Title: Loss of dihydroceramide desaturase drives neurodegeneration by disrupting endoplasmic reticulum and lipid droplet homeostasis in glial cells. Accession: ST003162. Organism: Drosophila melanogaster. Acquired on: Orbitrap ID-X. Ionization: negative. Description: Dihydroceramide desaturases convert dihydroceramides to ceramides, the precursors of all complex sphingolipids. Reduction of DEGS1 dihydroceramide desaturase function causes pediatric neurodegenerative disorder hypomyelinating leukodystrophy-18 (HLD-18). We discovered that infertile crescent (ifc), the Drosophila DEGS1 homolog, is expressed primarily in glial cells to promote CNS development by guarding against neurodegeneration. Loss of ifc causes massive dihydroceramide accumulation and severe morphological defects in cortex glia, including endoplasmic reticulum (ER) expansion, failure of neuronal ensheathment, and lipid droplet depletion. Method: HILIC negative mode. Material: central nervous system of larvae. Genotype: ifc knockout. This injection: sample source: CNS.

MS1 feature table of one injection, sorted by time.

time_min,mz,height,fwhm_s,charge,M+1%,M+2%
3.38,94.924,3.6e3,39,-,-,-
3.38,246.053,3.5e3,24,-,-,-
3.38,112.004,3.4e3,32,-,-,-
3.38,99.009,3.4e3,28,-,-,-
3.38,111.056,3.1e3,20,-,-,-
3.38,139.938,2.7e3,60,-,-,-
3.38,247.061,2.6e3,34,-,-,-
3.38,119.947,2.0e3,17,-,-,-
3.38,169.062,1.8e3,17,-,-,-
3.41,94.925,2.0e4,65,-,-,-
3.41,198.954,1.5e4,58,-,-,-
3.41,157.052,1.4e4,46,-,-,-
3.41,208.986,1.4e4,69,1,7,34
3.41,162.982,6.5e3,36,-,-,-
3.41,147.045,6.3e3,7,-,-,-
3.41,136.863,5.9e3,9,-,-,-
3.41,92.927,5.9e3,26,-,-,-
3.41,96.009,5.8e3,39,-,-,-
3.41,117.019,5.0e3,15,-,-,-
3.41,226.012,4.8e3,32,-,-,-
3.41,105.019,3.9e3,24,-,-,-
3.41,205.075,3.7e3,24,-,-,-
3.41,118.041,3.6e3,11,-,-,-
3.41,84.020,3.2e3,21,-,-,-
3.41,197.958,3.1e3,54,-,-,-
3.41,196.062,3.1e3,65,-,-,-
3.41,201.052,3.0e3,9,-,-,-
3.41,132.056,2.9e3,35,-,-,-
3.41,190.073,2.7e3,17,-,-,-
3.41,154.026,2.6e3,36,-,-,-
3.41,254.939,2.3e3,26,-,-,-
3.41,232.925,2.3e3,15,-,-,-
3.41,94.005,2.3e3,26,-,-,-
3.41,228.990,2.3e3,30,-,-,-
3.41,124.040,2.2e3,17,-,-,-
3.41,197.068,2.0e3,15,-,-,-
3.41,80.975,1.8e3,54,-,-,-
3.44,132.868,2.3e4,52,-,-,-
3.44,202.045,2.0e4,13,-,-,-
3.44,156.041,1.1e4,32,-,-,-
3.44,226.993,1.1e4,17,-,-,-
3.44,141.030,9.7e3,43,-,-,-
3.44,134.866,9.0e3,58,-,-,-
3.44,97.040,6.7e3,30,-,-,-
3.44,290.776,6.6e3,56,-,-,-
3.44,125.035,4.4e3,24,-,-,-
3.44,146.046,3.6e3,11,-,-,-
3.44,132.954,3.6e3,32,-,-,-
3.44,132.866,3.5e3,56,-,-,-
3.44,142.998,3.4e3,17,-,-,-
3.44,115.040,3.1e3,28,-,-,-
3.44,172.028,2.7e3,28,-,-,-
3.44,74.940,2.6e3,17,-,-,-
3.44,184.028,2.5e3,30,-,-,-
3.44,97.973,2.4e3,19,-,-,-
3.44,143.071,2.1e3,9,-,-,-
3.44,91.040,1.8e3,28,-,-,-
3.47,125.900,4.4e3,17,-,-,-
3.47,143.107,3.3e3,15,-,-,-
3.47,162.031,3.3e3,20,-,-,-
3.47,108.020,2.9e3,19,-,-,-
3.47,122.025,2.5e3,54,-,-,-
3.47,119.035,2.2e3,17,-,-,-
3.50,135.895,5.8e3,28,-,-,-
3.50,142.973,5.7e3,13,-,-,-
3.50,128.999,3.0e3,13,-,-,-
3.50,84.020,2.8e3,7,-,-,-
3.53,70.946,1.8e4,45,-,-,-
3.53,70.945,4.3e3,47,-,-,-
3.53,171.067,3.8e3,33,-,-,-
3.53,74.940,3.3e3,11,-,-,-
3.53,129.038,2.7e3,45,-,-,-
3.57,112.984,1.5e4,46,-,-,-
3.57,85.004,3.5e3,8,-,-,-
3.57,132.030,2.7e3,15,-,-,-
3.57,144.030,2.2e3,28,-,-,-
3.57,393.278,2.2e3,36,-,-,-
3.60,288.779,2.3e4,54,-,-,-
3.60,140.976,5.5e3,8,-,-,-
3.60,144.970,2.4e3,47,-,-,-
3.60,68.996,1.9e3,11,-,-,-
3.63,98.966,2.0e4,17,-,-,-
3.63,136.863,5.1e3,13,-,-,-
3.63,125.946,3.0e3,17,-,-,-
3.63,123.949,2.7e3,34,-,-,-
3.63,195.976,2.6e3,41,-,-,-
3.66,169.098,1.3e4,69,1,13,-
3.66,134.865,1.1e4,62,-,-,-
3.66,173.009,6.7e3,19,-,-,-
3.66,162.982,6.3e3,15,-,-,-
3.66,179.055,4.4e3,11,-,-,-
3.66,125.899,4.2e3,50,-,-,-
3.66,142.041,3.4e3,13,-,-,-
3.66,164.012,3.3e3,30,-,-,-
3.66,131.045,2.6e3,19,-,-,-
3.66,134.036,2.3e3,28,-,-,-
3.66,254.698,2.3e3,7,-,-,-
3.66,132.900,2.2e3,8,-,-,-
3.66,94.005,2.0e3,28,-,-,-
3.69,111.019,2.0e4,8,-,-,-
3.69,187.097,1.3e4,7,-,-,-
3.69,132.030,8.7e3,6,-,-,-
3.69,155.046,7.9e3,30,-,-,-
3.69,97.040,7.9e3,7,-,-,-
3.69,191.019,7.4e3,7,-,-,-
3.69,182.057,6.8e3,6,-,-,-
3.69,99.009,6.8e3,20,-,-,-
3.69,170.997,6.3e3,28,-,-,-
3.69,137.035,5.0e3,9,-,-,-
3.69,142.998,5.0e3,13,-,-,-
3.69,85.004,4.7e3,31,-,-,-
3.69,132.929,4.1e3,15,-,-,-
3.69,116.034,3.4e3,17,-,-,-
3.69,111.018,3.2e3,11,-,-,-
3.69,84.020,3.1e3,11,-,-,-
3.69,149.046,2.7e3,11,-,-,-
3.69,119.947,2.4e3,9,-,-,-
3.69,133.052,2.2e3,87,-,-,-
3.69,155.036,1.9e3,20,-,-,-
3.69,194.057,1.9e3,58,-,-,-
3.69,129.030,1.8e3,61,-,-,-
3.69,217.108,1.8e3,19,-,-,-
3.69,117.030,1.8e3,41,-,-,-
3.72,116.035,2.1e4,30,-,-,-
3.72,255.229,1.5e4,13,-,-,-
3.72,102.020,7.9e3,69,-,-,-
3.72,187.061,7.2e3,7,-,-,-
3.72,88.003,7.1e3,15,-,-,-
3.72,148.040,6.6e3,20,1,17,-
3.72,142.051,6.5e3,30,-,-,-
3.72,117.019,6.5e3,48,-,-,-
3.72,210.932,6.4e3,9,-,-,-
3.72,319.097,6.2e3,5,-,-,-
3.72,82.030,6.1e3,37,-,-,-
3.72,143.071,5.1e3,9,-,-,-
3.72,114.056,4.9e3,20,-,-,-
3.72,125.035,4.6e3,9,-,-,-
3.72,101.024,4.5e3,15,-,-,-
3.72,143.108,4.3e3,17,-,-,-
3.72,130.051,3.9e3,22,-,-,-
3.72,119.035,3.8e3,9,-,-,-
3.72,67.030,3.6e3,7,-,-,-
3.72,81.046,3.5e3,18,-,-,-
3.72,111.056,3.4e3,17,-,-,-
3.72,146.046,3.3e3,32,-,-,-
3.72,93.019,2.8e3,15,-,-,-
3.72,93.035,2.8e3,26,-,-,-
3.72,154.947,2.6e3,7,-,-,-
3.72,77.014,2.6e3,13,-,-,-
3.72,129.092,2.5e3,15,-,-,-
3.72,440.874,2.2e3,15,-,-,-
3.72,127.015,2.1e3,126,-,-,-
3.72,134.061,1.9e3,90,-,-,-
3.72,150.067,1.9e3,104,-,-,-
3.72,127.897,1.8e3,47,-,-,-
3.75,92.025,1.3e4,9,-,-,-
3.75,80.965,1.2e4,178,-,-,-
3.75,305.081,8.6e3,9,-,-,-
3.75,173.495,6.2e3,43,-,-,-
3.75,75.009,5.3e3,58,-,-,-
3.75,129.056,5.0e3,33,-,-,-
3.75,103.003,4.9e3,9,-,-,-
3.75,118.041,4.3e3,20,-,-,-
3.75,109.041,4.3e3,24,-,-,-
3.75,112.004,3.9e3,13,-,-,-
3.75,171.139,3.1e3,13,-,-,-
3.75,115.076,3.1e3,39,-,-,-
3.75,115.040,2.9e3,9,-,-,-
3.75,71.014,2.8e3,32,-,-,-
3.75,131.089,2.4e3,33,-,-,-
3.75,162.067,2.4e3,31,-,-,-
3.75,155.071,2.2e3,41,-,-,-
3.75,86.025,2.2e3,19,-,-,-
3.75,190.036,1.9e3,13,-,-,-
3.78,88.040,8.6e3,22,-,-,-
3.78,120.057,5.6e3,13,-,-,-
3.78,92.022,5.3e3,9,-,-,-
3.78,109.942,5.3e3,9,-,-,-
3.78,144.056,5.1e3,35,-,-,-
3.78,111.009,4.9e3,18,-,-,-
3.78,100.985,4.8e3,7,-,-,-
3.78,129.018,4.5e3,22,-,-,-
3.78,101.061,4.1e3,15,-,-,-
3.78,158.036,4.0e3,49,-,-,-
3.78,108.020,4.0e3,13,-,-,-
3.78,139.015,3.9e3,9,-,-,-
3.78,162.031,3.8e3,15,-,-,-
3.78,93.019,3.1e3,11,-,-,-
3.78,132.056,2.8e3,17,-,-,-
3.78,112.040,2.7e3,35,-,-,-
3.78,124.040,2.5e3,15,-,-,-
3.78,100.040,2.5e3,15,-,-,-
3.78,174.956,2.4e3,41,-,-,-
3.78,229.072,2.4e3,22,-,-,-
3.78,146.036,2.4e3,17,-,-,-
3.78,117.046,2.2e3,20,-,-,-
3.78,147.056,2.1e3,28,-,-,-
3.78,151.051,1.9e3,15,-,-,-
3.81,91.029,1.0e4,13,-,-,-
3.81,283.259,9.7e3,11,-,-,-
3.81,157.123,9.2e3,92,-,-,-
3.81,99.009,8.1e3,11,-,-,-
3.81,154.026,7.3e3,11,-,-,-
3.81,191.020,6.6e3,13,-,-,-
3.81,155.046,4.8e3,20,-,-,-
3.81,236.005,4.1e3,9,-,-,-
3.81,137.035,4.0e3,9,-,-,-
3.81,142.041,3.9e3,13,-,-,-
3.81,153.030,3.0e3,65,-,-,-
3.81,74.991,2.6e3,11,-,-,-
3.81,123.056,2.6e3,13,-,-,-
3.81,237.090,2.5e3,11,-,-,-
3.81,156.056,2.4e3,52,-,-,-
3.81,96.960,2.3e3,22,-,-,-
3.81,145.014,1.8e3,33,-,-,-
3.84,166.052,1.9e4,13,1,5,-
3.84,255.229,1.8e4,11,-,-,-
3.84,143.035,6.9e3,37,-,-,-
3.84,102.056,5.3e3,20,-,-,-
3.84,114.056,5.2e3,32,-,-,-
3.84,125.035,5.1e3,9,-,-,-
3.84,148.051,4.6e3,15,-,-,-
3.84,105.046,3.9e3,17,-,-,-
3.84,94.030,3.5e3,18,-,-,-
3.84,259.130,3.3e3,13,-,-,-
3.84,139.051,3.1e3,37,-,-,-
3.84,110.036,3.0e3,15,-,-,-
3.84,215.092,2.9e3,28,-,-,-
3.84,103.015,2.8e3,20,-,-,-
3.84,136.943,2.8e3,24,-,-,-
3.84,259.119,2.5e3,24,-,-,-
3.84,104.025,2.5e3,45,-,-,-
3.84,77.014,2.1e3,7,-,-,-
3.84,216.015,2.1e3,13,-,-,-
3.84,82.041,2.0e3,20,-,-,-
3.87,96.009,6.7e3,118,-,-,-
3.87,73.029,5.0e3,20,-,-,-
3.87,135.045,4.4e3,17,-,-,-
3.87,115.040,3.6e3,17,-,-,-
3.87,171.139,3.6e3,71,-,-,-
3.87,171.102,3.4e3,22,-,-,-
3.87,157.087,2.5e3,45,-,-,-
3.87,205.072,2.4e3,9,-,-,-
3.87,127.897,1.9e3,13,-,-,-
3.87,273.135,1.8e3,13,-,-,-
3.91,172.958,7.1e3,15,-,-,-
3.91,135.028,5.5e3,11,-,-,-
3.91,117.928,2.2e3,43,-,-,-
3.91,191.056,2.2e3,9,-,-,-
3.94,141.030,5.5e3,34,-,-,-
3.94,168.050,5.1e3,15,-,-,-
3.94,136.040,3.5e3,82,-,-,-
3.94,127.051,3.3e3,20,-,-,-
3.94,122.036,3.2e3,26,-,-,-
3.94,110.036,2.9e3,30,-,-,-
3.94,295.808,2.8e3,58,-,-,-
3.94,123.056,2.7e3,13,-,-,-
3.94,115.076,2.7e3,20,-,-,-
3.94,96.985,2.5e3,22,-,-,-
3.94,99.045,2.5e3,13,-,-,-
3.94,129.092,2.2e3,9,-,-,-
3.94,87.003,1.8e3,41,-,-,-
3.94,203.092,1.8e3,17,-,-,-
3.97,154.947,8.4e3,18,-,-,-
3.97,159.031,5.8e3,20,-,-,-
3.97,170.997,5.3e3,11,-,-,-
3.97,93.034,3.7e3,13,-,-,-
3.97,91.040,2.9e3,18,-,-,-
3.97,150.056,2.7e3,54,-,-,-
3.97,115.051,2.6e3,9,-,-,-
3.97,135.020,2.1e3,35,-,-,-
3.97,117.056,2.0e3,22,-,-,-
3.97,130.022,1.8e3,26,-,-,-
4.00,99.019,7.6e3,24,-,-,-
4.00,125.900,6.3e3,37,-,-,-
4.00,159.041,2.8e3,9,-,-,-
4.00,100.040,2.3e3,11,-,-,-
4.00,110.940,1.9e3,9,-,-,-
4.03,133.041,6.0e3,22,-,-,-
4.03,118.041,3.8e3,11,-,-,-
4.03,158.036,3.7e3,13,-,-,-
4.03,144.020,3.3e3,73,-,-,-
4.03,111.009,2.6e3,21,-,-,-
4.03,127.051,2.5e3,9,-,-,-
4.03,161.046,2.3e3,41,-,-,-
4.03,131.046,1.9e3,9,-,-,-
4.03,173.047,1.9e3,37,-,-,-
4.06,109.041,5.8e3,30,-,-,-
4.06,94.013,5.1e3,33,-,-,-
4.06,181.014,3.0e3,20,-,-,-
4.06,132.056,3.0e3,11,-,-,-
4.06,153.030,2.8e3,28,-,-,-
4.06,103.015,2.7e3,19,-,-,-
4.06,117.046,2.4e3,26,-,-,-
4.06,146.025,2.1e3,37,-,-,-
4.06,137.024,1.8e3,30,-,-,-
4.09,173.082,8.1e3,9,-,-,-
4.09,191.020,7.8e3,11,-,-,-
4.09,93.035,4.0e3,7,-,-,-
4.09,105.046,3.1e3,9,-,-,-
4.09,156.056,2.9e3,11,-,-,-
4.09,134.036,2.5e3,13,-,-,-
4.09,161.046,2.4e3,20,-,-,-
4.09,71.014,2.4e3,17,-,-,-
4.09,164.046,2.2e3,7,-,-,-
4.09,154.087,2.2e3,45,-,-,-
4.09,205.160,2.1e3,54,-,-,-
4.09,165.030,2.0e3,19,-,-,-
4.12,81.046,3.4e3,13,-,-,-
4.12,148.043,3.3e3,9,-,-,-
4.12,135.056,2.5e3,65,-,-,-
4.12,115.051,2.2e3,11,-,-,-
4.15,139.051,4.1e3,19,-,-,-
4.15,110.025,3.9e3,13,-,-,-
4.15,215.056,2.8e3,52,-,-,-
4.15,92.033,2.3e3,11,-,-,-
4.18,148.044,1.2e4,7,-,-,-
4.18,126.903,1.2e4,9,-,-,-
4.18,157.052,1.1e4,9,-,-,-
4.18,136.051,5.4e3,17,-,-,-
4.18,336.899,5.2e3,46,-,-,-
4.18,132.020,4.9e3,13,-,-,-
4.18,118.041,4.8e3,21,-,-,-
4.18,179.056,4.7e3,19,-,-,-
4.18,162.031,4.1e3,9,-,-,-
4.18,142.041,3.9e3,47,-,-,-
4.18,174.956,3.6e3,21,-,-,-
4.18,96.976,3.4e3,52,-,-,-
4.18,164.071,3.2e3,19,-,-,-
4.18,91.040,3.1e3,21,-,-,-
4.18,145.050,2.9e3,17,-,-,-
4.18,144.975,2.8e3,35,-,-,-
4.18,132.030,2.6e3,32,-,-,-
4.18,245.114,2.5e3,11,-,-,-
4.18,209.030,2.3e3,74,-,-,-
4.18,119.035,2.2e3,13,-,-,-
4.18,155.036,1.9e3,15,-,-,-
4.22,144.056,3.7e3,28,-,-,-
4.22,306.076,2.7e3,37,-,-,-
4.25,100.040,2.2e3,11,-,-,-
4.25,146.036,2.2e3,86,-,-,-
4.25,92.033,2.1e3,15,-,-,-
4.28,74.025,2.4e4,101,-,-,-
4.28,168.050,5.2e3,21,-,-,-
4.28,81.046,3.7e3,19,-,-,-
4.28,165.030,3.3e3,13,-,-,-
4.28,115.040,2.7e3,22,-,-,-
4.28,339.200,2.7e3,47,-,-,-
4.28,135.056,2.6e3,36,-,-,-
4.28,96.985,2.5e3,19,-,-,-
4.28,212.835,2.3e3,39,-,-,-
4.28,129.038,1.9e3,9,-,-,-
4.28,299.025,1.9e3,11,-,-,-
4.31,147.030,1.7e4,90,-,-,-
4.31,103.004,1.4e4,15,-,-,-
4.31,283.259,1.1e4,32,-,-,-
4.31,154.947,1.1e4,32,-,-,-
4.31,191.020,8.5e3,45,-,-,-
4.31,170.997,4.5e3,43,-,-,-
4.31,137.035,4.4e3,22,-,-,-
4.31,162.031,4.3e3,19,-,-,-
4.31,135.045,4.3e3,17,-,-,-
4.31,105.046,4.0e3,13,-,-,-
4.31,130.051,3.7e3,22,-,-,-
4.31,143.108,3.6e3,28,-,-,-
4.31,235.073,3.6e3,15,-,-,-
4.31,253.087,3.4e3,97,-,-,-
4.31,111.056,3.1e3,26,-,-,-
4.31,112.040,3.0e3,41,-,-,-
4.31,147.028,2.9e3,84,-,-,-
4.31,187.097,2.9e3,21,-,-,-
4.31,158.047,2.6e3,54,-,-,-
4.31,117.030,2.6e3,13,-,-,-
4.31,199.001,2.4e3,8,-,-,-
4.31,151.051,2.3e3,58,-,-,-
4.31,156.056,2.2e3,21,-,-,-
4.34,242.078,9.1e3,11,-,-,-
4.34,106.041,7.7e3,101,-,-,-
4.34,110.025,3.9e3,13,-,-,-
4.34,139.051,3.7e3,58,-,-,-
4.34,131.046,2.6e3,22,-,-,-
4.34,134.036,2.2e3,8,-,-,-
4.37,99.926,4.4e3,37,-,-,-
4.37,181.052,4.2e3,58,-,-,-
4.37,280.132,3.0e3,9,-,-,-
4.37,132.057,2.9e3,24,-,-,-
4.37,109.942,2.6e3,24,-,-,-
4.40,157.052,1.2e4,11,-,-,-
4.40,174.017,6.4e3,17,-,-,-
4.40,125.900,5.5e3,35,-,-,-
4.40,133.041,4.9e3,15,-,-,-
4.40,144.020,2.8e3,11,-,-,-
4.40,98.967,2.8e3,22,-,-,-
4.40,74.991,2.4e3,34,-,-,-
4.40,117.046,2.4e3,13,-,-,-
4.40,100.040,2.2e3,11,-,-,-
4.43,203.080,1.7e4,7,-,-,-
4.43,116.050,6.9e3,7,-,-,-
4.43,225.065,3.6e3,9,-,-,-
4.43,91.040,3.2e3,21,-,-,-
